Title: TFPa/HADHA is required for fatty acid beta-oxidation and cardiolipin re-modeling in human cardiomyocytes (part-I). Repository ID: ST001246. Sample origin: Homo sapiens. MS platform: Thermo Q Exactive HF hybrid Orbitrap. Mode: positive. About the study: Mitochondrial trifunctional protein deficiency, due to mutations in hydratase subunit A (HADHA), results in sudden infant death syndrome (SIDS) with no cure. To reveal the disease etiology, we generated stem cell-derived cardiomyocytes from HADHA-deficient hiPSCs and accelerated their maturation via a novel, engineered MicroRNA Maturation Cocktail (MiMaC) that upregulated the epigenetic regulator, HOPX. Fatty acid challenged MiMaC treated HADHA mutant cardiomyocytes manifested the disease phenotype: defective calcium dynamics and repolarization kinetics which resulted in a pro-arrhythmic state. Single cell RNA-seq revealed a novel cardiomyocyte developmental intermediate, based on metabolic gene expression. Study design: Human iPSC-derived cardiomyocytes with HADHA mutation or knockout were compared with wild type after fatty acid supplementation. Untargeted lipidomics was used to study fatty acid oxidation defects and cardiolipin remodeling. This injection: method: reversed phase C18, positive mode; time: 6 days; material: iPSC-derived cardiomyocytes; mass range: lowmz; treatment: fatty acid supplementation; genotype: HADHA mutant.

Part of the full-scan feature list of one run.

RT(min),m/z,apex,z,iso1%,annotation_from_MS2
6.60,809.6508,7.3e6,1,51,
6.60,131.1623,2.4e6,-,-,
6.60,816.6475,7.7e6,1,50,PC 38:1; C46H90NO8P [M+H]+
6.62,163.1328,3.5e6,-,-,
6.64,579.5822,2.8e6,1,49,
6.65,548.5037,3.3e7,1,40,C35H66NO3+
6.65,576.5353,4.1e6,1,45,
6.66,141.0004,3.2e6,-,-,
6.71,149.0233,2.6e7,-,-,C8H5O3+
6.71,591.4957,5.1e6,1,39,
6.76,579.5821,5.4e6,1,44,
6.76,149.0233,2.4e7,-,-,C8H5O3+
6.76,618.5148,5.0e6,1,22,
6.79,662.5719,1.2e7,1,47,DG 38:4; C41H72O5 [M+NH4]+
6.79,612.5561,1.2e7,1,42,DG 34:1; C37H70O5 [M+NH4]+
6.79,617.5114,1.2e7,-,-,C37H70NaO5+
6.79,667.5272,1.2e7,1,46,
6.84,149.0233,2.9e7,1,9,C8H5O3+
6.84,782.6058,1.4e7,1,51,C45H84NO7P [M+H]+
6.84,638.5718,1.3e7,1,44,DG 36:2; C39H72O5 [M+NH4]+
6.84,643.5272,9.7e6,1,46,
6.84,594.5819,6.0e6,1,41,
6.84,804.5878,4.0e6,1,47,
6.84,832.6637,2.6e6,1,53,C48H91NNaO8+
6.84,616.5637,2.5e6,1,48,
6.84,666.6042,2.4e6,1,40,
6.88,149.0233,2.6e7,-,-,C8H5O3+
6.88,324.2168,4.9e6,1,21,C18H30NO4+
6.92,163.1328,3.4e6,-,-,
6.95,149.0234,2.7e7,-,-,C8H5O3+
6.95,131.1623,2.5e6,-,-,
7.02,149.0233,2.1e7,-,-,C8H5O3+
7.06,149.0233,2.7e7,-,-,C8H5O3+
7.07,680.7028,1.7e7,1,50,
7.07,615.5796,1.4e7,1,44,
7.07,694.7185,7.5e6,1,49,
7.08,593.5978,7.1e7,1,42,
7.08,638.6565,5.9e6,1,46,
7.10,131.1623,2.6e6,-,-,
7.11,149.0233,2.1e7,-,-,C8H5O3+
7.15,163.1328,3.3e6,-,-,
7.19,149.0233,2.2e7,-,-,C8H5O3+
7.19,131.1623,2.5e6,-,-,
7.21,815.7002,2.1e7,1,52,C47H96N2O6P+
7.21,837.6819,6.6e6,1,51,
7.26,149.0233,2.6e7,-,-,C8H5O3+
7.26,669.5430,5.8e6,1,45,
7.26,664.5875,5.1e6,1,44,
7.35,149.0234,2.4e7,-,-,C8H5O3+
7.42,645.5430,3.6e6,1,47,
7.46,647.4589,7.8e6,1,45,
7.47,630.6183,4.2e6,1,42,Cer 42:2;O2; C42H81NO3 [M+H-H2O]+
7.48,149.0233,2.3e7,-,-,C8H5O3+
7.48,648.6290,1.6e7,1,48,Cer 42:2;O2; C42H81NO3 [M+H]+
7.48,670.6109,1.1e7,1,50,
7.50,622.6132,4.3e6,1,51,Cer 40:1;O2; C40H79NO3 [M+H]+
7.53,644.5953,3.0e6,1,42,
7.56,163.1328,3.1e6,-,-,
7.60,131.1623,2.5e6,-,-,
7.62,149.0233,2.2e7,-,-,C8H5O3+
7.63,163.1328,3.0e6,-,-,
7.65,163.1328,3.5e6,-,-,
7.72,413.2661,4.2e6,1,25,
7.74,163.1328,3.2e6,-,-,
7.76,269.2263,4.1e7,1,22,
7.76,149.0233,3.0e7,1,8,C8H5O3+
7.87,131.1623,2.7e6,-,-,
7.88,163.1328,3.2e6,-,-,
7.88,141.0004,3.0e6,-,-,
7.91,163.1328,3.3e6,-,-,
7.96,131.1623,2.7e6,-,-,
8.03,149.0233,2.6e7,-,-,C8H5O3+
8.03,158.0270,8.3e6,-,-,
8.07,131.1623,2.8e6,-,-,
8.12,163.1328,3.2e6,-,-,
8.14,672.6264,3.9e6,1,47,
8.15,650.6445,4.4e6,1,42,Cer 42:1;O2; C42H83NO3 [M+H]+
8.16,163.1328,3.2e6,-,-,
8.22,131.1623,2.7e6,1,6,
8.23,149.0233,2.5e7,-,-,C8H5O3+
8.27,149.0234,2.5e7,-,-,C8H5O3+
8.27,131.1624,2.8e6,-,-,
8.32,301.1410,1.6e7,-,-,
8.34,149.0233,2.5e7,-,-,C8H5O3+
8.39,163.1328,3.2e6,-,-,
8.40,141.0004,3.3e6,1,7,
8.40,149.0233,2.8e7,1,9,C8H5O3+
8.40,131.1623,2.8e6,-,-,
8.41,269.2263,9.0e6,1,22,
8.51,163.1328,3.2e6,-,-,
8.52,149.0233,2.7e7,-,-,C8H5O3+
8.52,131.1623,2.9e6,-,-,
8.56,302.1443,2.7e6,-,-,
8.58,163.1328,3.2e6,-,-,
8.58,149.0233,2.7e7,-,-,C8H5O3+
8.63,131.1623,2.6e6,-,-,
8.64,149.0233,3.0e7,1,9,C8H5O3+
8.71,149.0233,2.7e7,-,-,C8H5O3+
8.71,163.1328,3.3e6,-,-,
8.74,149.0233,2.9e7,-,-,C8H5O3+
8.84,149.0233,3.7e7,1,9,C8H5O3+
8.85,882.7334,2.7e7,1,64,
8.88,599.5032,1.5e7,1,42,
9.00,141.0004,3.5e6,-,-,
9.02,131.1623,2.9e6,-,-,
9.05,149.0233,3.0e7,-,-,C8H5O3+
9.10,301.1409,9.2e6,1,17,
9.11,131.1623,3.0e6,-,-,
9.13,163.1328,3.3e6,-,-,
9.15,149.0233,3.2e7,-,-,C8H5O3+
9.17,150.0266,2.9e6,-,-,
9.21,150.0266,2.7e6,-,-,
9.22,601.5189,5.7e6,1,37,C39H70O5 [M+H-H2O]+
9.22,599.5032,5.6e6,1,43,
9.25,131.1623,2.9e6,-,-,
9.26,163.1328,3.3e6,-,-,
9.29,880.7176,2.4e7,1,65,
9.29,863.6911,5.5e6,1,66,
9.29,885.6729,3.2e6,1,73,
9.32,149.0233,3.2e7,1,9,C8H5O3+
9.33,163.1328,3.2e6,-,-,
9.35,149.0233,4.1e7,1,8,C8H5O3+
9.35,380.2794,3.8e6,1,25,C22H38NO4+
9.35,163.1328,3.2e6,-,-,
9.43,163.1328,3.2e6,-,-,
9.45,163.1328,3.5e6,-,-,
9.50,131.1623,2.9e6,-,-,
9.51,141.0004,3.5e6,-,-,
9.57,149.0233,3.4e7,-,-,C8H5O3+
9.57,601.5190,2.5e6,1,50,C39H69O4+
9.63,149.0233,3.1e7,1,9,C8H5O3+
9.63,131.1623,3.1e6,-,-,
9.69,149.0233,3.7e7,-,-,C8H5O3+
9.74,149.0233,3.6e7,1,9,C8H5O3+
9.74,413.2660,3.1e6,-,-,
9.75,141.0004,3.2e6,-,-,
9.75,163.1328,3.2e6,-,-,
9.78,131.1623,3.1e6,-,-,
9.80,149.0233,3.7e7,1,8,C8H5O3+
9.80,301.1409,1.2e7,-,-,
9.84,794.7230,3.5e6,1,55,
9.84,896.7700,3.3e6,1,64,
9.87,922.7856,4.2e6,1,65,
9.89,820.7388,3.8e6,1,56,TG 48:2; C51H94O6 [M+NH4]+
9.92,163.1328,3.4e6,-,-,
9.95,846.7545,4.5e6,1,58,TG 50:3; C53H96O6 [M+NH4]+
9.98,149.0233,3.6e7,-,-,C8H5O3+
10.01,872.7700,5.8e6,1,63,
10.02,877.7254,2.8e6,1,54,
10.06,149.0233,4.0e7,-,-,C8H5O3+
10.06,131.1623,3.4e6,-,-,
10.07,922.7857,2.5e6,1,64,
10.07,948.8012,2.5e6,1,69,
10.17,163.1328,3.3e6,-,-,
10.20,149.0233,3.2e7,-,-,C8H5O3+
10.23,149.0233,3.0e7,-,-,C8H5O3+
10.25,924.8013,3.0e7,1,67,TG 56:6; C59H102O6 [M+NH4]+
10.25,898.7858,2.2e7,1,63,
10.25,950.8169,1.1e7,1,73,TG 58:7; C61H104O6 [M+NH4]+
10.25,929.7567,7.1e6,1,69,C59H102O6 [M+Na]+
10.25,903.7410,5.5e6,1,58,
10.25,955.7722,2.8e6,1,68,C61H104NaO6+
10.27,163.1328,3.1e6,-,-,
10.28,149.0233,3.4e7,-,-,C8H5O3+
10.29,796.7389,3.7e6,1,59,TG 46:0; C49H94O6 [M+NH4]+
10.30,827.7099,4.2e6,1,57,C51H96O6 [M+Na]+
10.31,822.7546,1.9e7,1,56,TG 48:1; C51H96O6 [M+NH4]+
10.33,848.7703,4.5e7,1,61,TG 50:2; C53H98O6 [M+NH4]+
10.33,149.0233,3.2e7,-,-,C8H5O3+
10.33,853.7254,7.3e6,1,61,C53H98O6 [M+Na]+
10.33,918.8481,3.0e6,1,68,
10.36,874.7859,7.7e7,1,61,
10.36,879.7410,9.4e6,1,62,
10.36,944.8639,4.8e6,1,72,
10.38,141.0004,3.4e6,-,-,
10.40,900.8013,4.7e7,1,65,
10.40,905.7566,6.7e6,1,65,
10.40,163.1328,3.4e6,-,-,
10.41,976.8325,3.1e6,1,66,TG 60:8; C63H106O6 [M+NH4]+
10.41,970.8793,2.7e6,1,71,
10.49,149.0233,3.7e7,-,-,C8H5O3+
10.49,301.1409,6.5e6,1,19,
10.58,926.8169,3.3e7,1,68,TG 56:5; C59H104O6 [M+NH4]+
10.58,900.8013,3.2e7,1,65,
10.58,952.8324,1.7e7,1,74,TG 58:6; C61H106O6 [M+NH4]+
10.58,874.7857,1.0e7,1,66,
10.58,931.7721,6.7e6,1,59,C59H104O6 [M+Na]+
10.58,957.7877,3.5e6,1,70,C61H106NaO6+
10.62,149.0233,3.6e7,-,-,C8H5O3+
10.67,163.1328,3.2e6,-,-,
10.70,824.7699,3.1e7,1,56,
10.70,855.7408,7.6e6,1,62,
10.70,935.8828,2.8e6,-,-,
10.70,894.8480,2.5e6,1,62,
10.71,881.7561,1.1e7,1,54,C55H102O6 [M+Na]+
10.71,1004.8626,2.7e6,1,65,
10.72,850.7856,1.9e8,1,60,
10.72,920.8632,1.1e7,1,71,
10.72,876.8013,2.8e8,1,60,TG 52:2; C55H102O6 [M+NH4]+
10.72,946.8789,1.6e7,1,67,
